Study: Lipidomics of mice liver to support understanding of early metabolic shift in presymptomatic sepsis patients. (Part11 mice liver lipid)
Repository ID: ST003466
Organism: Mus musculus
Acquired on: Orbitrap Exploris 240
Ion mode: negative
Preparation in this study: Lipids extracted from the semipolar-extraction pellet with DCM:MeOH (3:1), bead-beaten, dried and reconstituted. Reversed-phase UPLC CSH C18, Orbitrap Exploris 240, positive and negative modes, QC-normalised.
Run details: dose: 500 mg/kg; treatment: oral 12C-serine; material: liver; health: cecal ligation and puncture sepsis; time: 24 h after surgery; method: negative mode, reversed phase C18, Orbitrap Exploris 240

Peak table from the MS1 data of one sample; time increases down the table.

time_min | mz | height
1.73 | 694.430 | 6.3e4
1.74 | 228.846 | 6.1e4
1.75 | 209.834 | 5.7e4
1.76 | 207.837 | 1.5e5
1.79 | 205.840 | 1.7e5
1.79 | 481.970 | 7.0e4
1.79 | 440.027 | 6.6e4
1.79 | 523.056 | 5.5e4
1.80 | 445.078 | 1.4e5
1.80 | 491.998 | 9.1e4
1.80 | 502.027 | 5.6e4
1.80 | 483.967 | 5.0e4
1.82 | 563.069 | 8.1e4
1.88 | 852.560 | 5.0e4
1.89 | 217.866 | 7.9e4
1.90 | 766.307 | 1.2e5
1.91 | 636.349 | 2.3e5
1.91 | 698.320 | 2.1e5
1.91 | 215.868 | 1.1e5
1.91 | 558.333 | 8.7e4
1.91 | 704.336 | 8.3e4
1.91 | 577.085 | 8.0e4
1.91 | 620.324 | 6.2e4
1.91 | 508.341 | 6.1e4
1.91 | 362.934 | 5.0e4
1.93 | 257.819 | 1.1e5
1.95 | 230.766 | 5.9e4
1.97 | 594.378 | 7.0e4
2.00 | 678.255 | 2.0e5
2.00 | 255.822 | 1.2e5
2.00 | 694.220 | 1.0e5
2.00 | 660.000 | 8.1e4
2.00 | 670.028 | 8.0e4
2.00 | 661.997 | 7.4e4
2.00 | 229.920 | 5.8e4
2.00 | 830.197 | 5.7e4
2.00 | 410.898 | 5.6e4
2.00 | 246.965 | 5.6e4
2.00 | 219.950 | 5.3e4
2.01 | 596.278 | 1.8e5
2.01 | 616.284 | 1.2e5
2.01 | 578.277 | 1.0e5
2.01 | 746.241 | 9.7e4
2.01 | 538.268 | 7.2e4
2.01 | 762.209 | 6.0e4
2.01 | 565.283 | 5.9e4
2.01 | 564.270 | 5.5e4
2.01 | 504.135 | 5.2e4
2.01 | 600.260 | 5.0e4
2.01 | 664.266 | 4.9e4
2.02 | 489.207 | 2.2e5
2.02 | 539.190 | 2.0e5
2.02 | 488.074 | 1.2e5
2.02 | 427.157 | 9.5e4
2.02 | 446.132 | 5.1e4
2.03 | 456.160 | 1.1e5
2.03 | 461.212 | 7.8e4
2.03 | 457.190 | 7.2e4
2.03 | 587.148 | 6.6e4
2.03 | 283.243 | 6.0e4
2.03 | 498.103 | 5.7e4
2.03 | 428.165 | 5.7e4
2.03 | 500.100 | 4.9e4
2.04 | 445.238 | 2.7e5
2.04 | 490.111 | 1.4e5
2.04 | 464.163 | 1.3e5
2.04 | 417.244 | 1.1e5
2.04 | 489.245 | 6.1e4
2.04 | 458.128 | 5.7e4
2.04 | 474.192 | 5.7e4
2.07 | 506.325 | 1.3e5
2.13 | 517.240 | 2.2e5
2.13 | 477.141 | 1.6e5
2.13 | 493.112 | 1.5e5
2.13 | 321.904 | 1.2e5
2.13 | 632.817 | 1.0e5
2.13 | 488.249 | 6.1e4
2.13 | 461.250 | 5.8e4
2.13 | 250.847 | 5.7e4
2.14 | 700.804 | 8.3e4
2.14 | 501.154 | 8.0e4
2.14 | 518.833 | 7.0e4
2.14 | 440.828 | 5.9e4
2.14 | 502.156 | 5.8e4
2.14 | 768.791 | 5.4e4
2.14 | 505.154 | 5.4e4
2.14 | 260.983 | 5.0e4
2.15 | 570.846 | 2.7e5
2.15 | 248.900 | 2.2e5
2.15 | 339.200 | 2.1e5
2.15 | 731.507 | 2.1e5
2.15 | 297.153 | 2.0e5
2.15 | 429.266 | 1.9e5
2.15 | 575.196 | 1.9e5
2.15 | 277.184 | 1.8e5
2.15 | 203.087 | 1.6e5
2.15 | 604.150 | 1.4e5
2.15 | 320.886 | 1.4e5
2.15 | 265.148 | 1.3e5
2.15 | 322.887 | 1.2e5
